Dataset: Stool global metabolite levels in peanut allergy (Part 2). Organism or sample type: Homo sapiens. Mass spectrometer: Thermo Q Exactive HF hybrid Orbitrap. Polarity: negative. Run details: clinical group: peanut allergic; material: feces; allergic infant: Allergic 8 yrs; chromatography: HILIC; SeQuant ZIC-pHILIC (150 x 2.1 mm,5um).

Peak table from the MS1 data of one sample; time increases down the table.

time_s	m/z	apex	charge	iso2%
297	127.0755	1.4e5	-	-
297	165.0270	8.3e4	-	-
297	187.0241	7.9e4	-	-
297	423.2753	7.1e4	-	-
297	101.0235	5.8e4	-	-
297	90.0265	5.5e4	-	-
297	153.0661	5.4e4	-	-
297	200.0593	5.1e4	-	-
297	230.1394	5.1e4	-	-
297	129.0912	4.8e4	-	-
298	87.0144	1.5e5	-	-
298	131.0340	1.3e5	-	-
298	198.0765	9.5e4	-	-
298	147.0648	8.2e4	-	-
298	183.1021	6.3e4	-	-
298	207.0661	6.1e4	-	-
298	287.1500	5.6e4	-	-
298	122.9666	5.0e4	-	-
298	517.3171	4.8e4	-	-
299	114.9353	1.3e5	-	-
299	220.0608	1.2e5	-	-
299	218.0485	1.0e5	-	-
299	152.0824	7.9e4	-	-
301	151.0505	2.9e5	-	-
301	96.9687	1.2e5	-	-
301	172.0607	8.6e4	-	-
302	179.0377	1.6e5	-	-
302	300.1350	1.5e5	-	-
302	228.1429	1.4e5	-	-
302	143.1070	1.3e5	-	-
302	130.0865	1.1e5	-	-
302	133.0496	9.3e4	-	-
302	96.2268	7.3e4	-	-
302	86.3640	6.0e4	-	-
302	107.8807	5.2e4	-	-
302	77.9432	5.2e4	-	-
303	85.0284	2.4e5	-	-
303	131.0342	1.3e5	-	-
304	242.1067	2.1e5	2	-
304	265.1190	1.1e5	-	-
304	197.0450	8.0e4	-	-
304	199.1693	7.6e4	-	-
304	250.0716	4.4e4	-	-
306	144.9746	1.9e5	-	-
306	166.0535	1.9e5	-	-
306	283.2638	1.4e5	-	-
306	196.0609	1.0e5	-	-
306	80.0106	9.6e4	-	-
306	237.0326	7.8e4	-	-
306	169.7700	4.8e4	-	-
307	94.0288	3.1e5	-	-
307	261.0875	1.6e5	-	-
307	149.0599	1.4e5	-	-
307	150.0965	1.1e5	-	-
307	90.9702	7.8e4	-	-
308	161.0813	1.7e5	-	-
308	181.0497	1.6e5	-	-
308	301.2016	1.1e5	-	-
308	176.0708	1.0e5	-	-
309	144.0659	1.8e5	-	-
309	149.0602	1.6e5	-	-
309	180.0328	1.2e5	-	-
309	247.1547	1.1e5	-	-
309	179.0378	1.0e5	-	-
309	361.2229	9.0e4	-	-
309	195.0166	8.2e4	-	-
309	184.4790	6.9e4	-	-
311	175.0967	1.2e5	-	-
311	114.0550	1.1e5	-	-
311	253.1304	1.0e5	-	-
311	115.0750	9.2e4	-	-
311	128.0342	9.0e4	-	-
311	187.0602	8.9e4	-	-
311	134.0364	6.4e4	-	-
311	107.8826	4.3e4	-	-
312	165.0925	2.3e5	-	-
312	193.9944	2.1e5	-	-
312	302.1716	1.5e5	-	-
312	255.2328	1.5e5	-	-
312	157.1225	1.5e5	-	-
312	115.0755	1.3e5	-	-
312	275.1035	1.1e5	-	-
312	167.0591	1.1e5	-	-
312	85.0285	1.1e5	-	-
312	218.9961	1.0e5	-	-
312	92.0204	9.8e4	-	-
312	146.0272	9.3e4	-	-
312	186.0551	4.8e4	-	-
312	232.1184	4.8e4	-	-
313	73.0283	9.7e4	-	-
315	166.0535	2.0e5	-	-
315	86.8667	1.7e5	-	-
315	121.0286	1.6e5	-	-
315	119.0491	1.2e5	-	-
315	299.0191	1.2e5	-	-
315	87.0754	1.2e5	-	-
315	245.0598	1.0e5	-	-
315	77.9425	4.7e4	-	-
316	143.1068	1.5e5	-	-
316	291.1434	1.2e5	-	-
316	243.6163	1.1e5	-	-
316	331.1184	1.1e5	-	-
316	211.0603	8.8e4	-	-
316	86.3613	7.5e4	-	-
316	107.8786	7.3e4	-	-
316	121.7843	5.0e4	-	-
316	167.0616	4.6e4	-	-
316	159.0648	4.6e4	-	-
316	254.1516	4.3e4	-	-
318	165.0172	2.3e5	-	-
318	139.0222	1.5e5	-	-
318	128.0345	1.5e5	-	-
318	133.0496	1.4e5	-	-
318	89.0508	1.3e5	-	-
318	261.5773	1.1e5	-	-
318	216.0872	9.0e4	-	-
318	107.8696	5.1e4	-	-
319	165.0938	2.5e5	-	-
319	178.0467	2.4e5	-	-
319	232.1379	1.4e5	-	-
319	130.0863	1.3e5	-	-
319	133.9904	1.2e5	-	-
319	224.0558	9.4e4	-	-
319	289.1654	8.5e4	-	-
319	185.0556	8.2e4	-	-
319	107.8779	6.8e4	-	-
319	184.4755	4.7e4	-	-
321	253.1076	2.2e5	-	-
321	121.0644	1.8e5	-	-
321	332.1824	8.9e4	-	-
321	169.0983	8.9e4	-	-
322	121.0650	2.3e5	-	-
322	121.0287	1.2e5	-	-
322	175.0966	1.1e5	-	-
322	115.0387	8.8e4	-	-
323	133.9909	2.0e5	-	-
323	241.1079	9.4e4	-	-
323	346.2316	8.2e4	-	-
323	258.1545	6.9e4	-	-
325	367.2119	2.7e5	-	-
325	173.0446	2.3e5	-	-
325	177.0220	1.2e5	-	-
325	171.1378	1.0e5	-	-
325	153.0295	9.6e4	-	-
325	133.0499	8.1e4	-	-
325	470.2287	6.3e4	-	-
326	165.0176	2.1e5	-	-
326	122.0478	1.4e5	-	-
326	167.0342	1.2e5	-	-
326	355.1034	1.2e5	-	-
326	224.1036	9.9e4	-	-
326	117.0542	8.4e4	-	-
326	98.9658	5.4e4	-	-
327	357.1012	1.1e5	-	-
327	85.0285	9.5e4	-	-
327	114.9354	8.2e4	-	-
327	329.1829	6.9e4	-	-
327	90.0265	5.8e4	-	-
327	74.9896	5.8e4	-	-
327	163.0605	5.7e4	-	-
327	202.1275	5.7e4	-	-
327	236.0925	5.7e4	-	-
327	363.1446	5.1e4	-	-
327	212.0559	5.1e4	-	-
327	201.1123	5.1e4	-	-
327	105.9350	5.0e4	-	-
327	215.0918	4.7e4	-	-
327	91.0382	4.7e4	-	-
327	89.0383	4.4e4	-	-
328	246.1179	1.9e5	2	-
328	121.0287	1.3e5	-	-
328	275.1037	1.3e5	-	-
328	217.1075	1.2e5	-	-
328	96.9687	1.1e5	-	-
328	349.0926	7.9e4	-	-
328	146.0598	6.8e4	-	-
328	261.1343	6.3e4	-	-
328	367.1760	6.0e4	-	-
328	333.1345	5.9e4	-	-
328	131.0705	5.5e4	-	-
328	300.3482	5.1e4	-	-
328	368.2158	5.0e4	-	-
328	259.0758	4.5e4	-	-
330	298.1328	2.2e5	-	-
330	143.1071	1.3e5	-	-
330	153.0300	7.5e4	-	-
330	128.0347	7.3e4	-	-
330	255.1600	6.1e4	-	-
330	164.0709	5.4e4	-	-
330	143.0339	5.0e4	-	-
330	261.5774	4.8e4	-	-
331	144.9747	2.1e5	-	-
331	493.2443	8.1e4	-	-
331	190.0027	7.4e4	-	-
331	94.0289	7.1e4	-	-
331	126.9521	7.1e4	-	-
331	234.6110	5.2e4	-	-
331	159.0287	4.5e4	-	-
331	135.9889	4.4e4	-	-
332	173.0450	2.1e5	-	-
